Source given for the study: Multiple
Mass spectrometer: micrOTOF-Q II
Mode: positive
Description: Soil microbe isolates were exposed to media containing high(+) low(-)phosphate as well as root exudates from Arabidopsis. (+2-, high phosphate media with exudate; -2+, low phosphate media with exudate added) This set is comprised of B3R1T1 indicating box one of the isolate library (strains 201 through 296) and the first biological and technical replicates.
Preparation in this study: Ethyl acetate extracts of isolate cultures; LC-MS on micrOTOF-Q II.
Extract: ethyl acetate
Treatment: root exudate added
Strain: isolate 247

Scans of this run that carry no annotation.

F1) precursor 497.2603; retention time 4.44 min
    156.1355	39
    158.9698	16
    172.1125	71
    311.2888	23
    352.1068	57
    368.3426	44
    385.1618	16
    398.1721	19
    410.2997	18
    439.2393	18
    441.2156	100
    442.2162	26
    494.4667	22
    495.3451	22

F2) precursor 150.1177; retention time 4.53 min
    134.0906	22
    135.0990	100
    136.1012	10

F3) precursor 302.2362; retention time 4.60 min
    286.2183	69
    287.2260	100

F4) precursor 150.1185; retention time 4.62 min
    120.0733	4
    122.0867	3
    134.0921	11
    135.0999	100
    136.1016	10

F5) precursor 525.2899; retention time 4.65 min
    270.2807	19
    275.1198	100
    481.2788	46
    482.2812	25
    522.4878	13
    523.2922	14

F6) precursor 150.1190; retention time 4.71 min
    120.0777	5
    134.0916	20
    135.0988	100
    136.1030	12

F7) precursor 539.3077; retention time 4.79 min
    537.3124	100

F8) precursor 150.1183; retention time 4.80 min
    120.0763	5
    134.0910	19
    135.0991	100
    136.1013	9

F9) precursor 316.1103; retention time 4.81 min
    123.0788	12
    154.0118	15
    197.0807	5
    260.0619	100
    261.0616	13
    262.0579	16
    273.0949	7
    286.0753	9
    301.0841	7

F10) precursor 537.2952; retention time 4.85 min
    275.1304	10
    329.0905	25
    441.2137	8
    481.2857	20
    496.3528	14
    497.2693	20
    498.2783	11
    535.3044	100

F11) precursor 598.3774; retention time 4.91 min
    228.1435	39
    311.2883	36
    329.2467	100
    353.0861	42
    397.2441	45
    553.4427	26
    556.4419	36
    558.2417	44
    559.3861	48
    594.6954	41
    595.3599	45
    595.4799	49
    596.5991	76

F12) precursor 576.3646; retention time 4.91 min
    576.3829	100
    576.7180	1

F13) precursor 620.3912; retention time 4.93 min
    150.1233	100
    250.1591	27
    393.3076	15
    551.3325	16
    553.3698	12
    554.3705	11
    558.8072	12
    575.4285	12
    577.4446	30
    579.4518	23
    581.4652	30
    595.4658	11
    602.7127	17
    618.5611	15

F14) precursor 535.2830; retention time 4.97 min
    495.2979	100
    496.3004	27
    532.3563	65
    532.8586	45
    533.3585	20

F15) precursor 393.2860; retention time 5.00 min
    149.0268	21
    281.1753	100

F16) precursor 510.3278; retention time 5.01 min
    384.2159	44
    393.2943	56
    400.8397	61
    439.3611	60
    453.3728	44
    467.3162	39
    469.3048	49
    503.0767	57
    507.3703	94
    508.2726	37
    508.4902	100

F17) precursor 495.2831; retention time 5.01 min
    342.8477	26
    382.8365	28
    427.3732	25
    441.2204	39
    451.3060	45
    452.2893	62
    453.3178	54
    469.2980	27
    481.2799	25
    493.3544	100

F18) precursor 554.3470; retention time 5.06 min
    150.1231	5
    298.3095	3
    482.2834	6
    511.2959	100
    512.3012	35
    513.3109	5
    529.3088	3
    551.3659	4
    552.3336	8
    552.5030	6

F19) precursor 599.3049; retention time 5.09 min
    136.1088	70
    312.3310	84
    328.1573	100
    341.3551	49
    400.8480	70
    529.4894	79
    533.3824	51
    561.4316	54
    596.4070	75
    596.5967	46

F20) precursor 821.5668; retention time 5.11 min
    404.8059	25
    406.8221	24
    481.2822	100
    482.2810	62
    483.2919	22
    519.2430	14
    579.2228	22
    639.4840	26
    794.4927	26
    817.5629	18
    818.5251	18
    819.9390	26

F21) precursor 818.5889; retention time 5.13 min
    150.1230	100
    330.2706	56
    481.2797	64
    482.2945	81
    601.3480	37
    749.5083	30
    761.4468	39
    815.5233	57
    816.5287	57
    818.5776	74

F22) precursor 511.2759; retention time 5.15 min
    509.3139	100

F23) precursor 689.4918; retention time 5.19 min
    645.5001	45
    650.5318	39
    685.4477	60
    686.4412	60
    687.5252	100

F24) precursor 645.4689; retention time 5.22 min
    150.1250	37
    497.2722	56
    601.3388	100
    602.3618	46
    603.4578	46
    605.4576	36
    606.4634	44
    642.4264	59
    643.3883	31

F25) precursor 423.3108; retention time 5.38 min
    222.9038	68
    240.9165	69
    357.2737	100
    360.8614	33
    407.2982	55
    408.3149	39
    421.3367	61

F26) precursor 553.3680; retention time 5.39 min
    311.2846	22
    550.3589	27
    550.6232	49
    551.3746	100
    551.6180	35

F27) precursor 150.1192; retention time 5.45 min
    134.0907	9
    135.0986	51
    136.1017	7
    150.1230	100

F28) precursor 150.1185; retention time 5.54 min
    120.0740	4
    134.0909	13
    135.0993	100
    136.1019	11

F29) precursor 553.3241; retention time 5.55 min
    441.2159	17
    442.2180	6
    497.2793	100
    498.2828	31
    499.2860	7
    550.6318	5

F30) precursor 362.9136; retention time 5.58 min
    158.9615	100
    226.9805	19
    282.8775	57
    359.3226	44
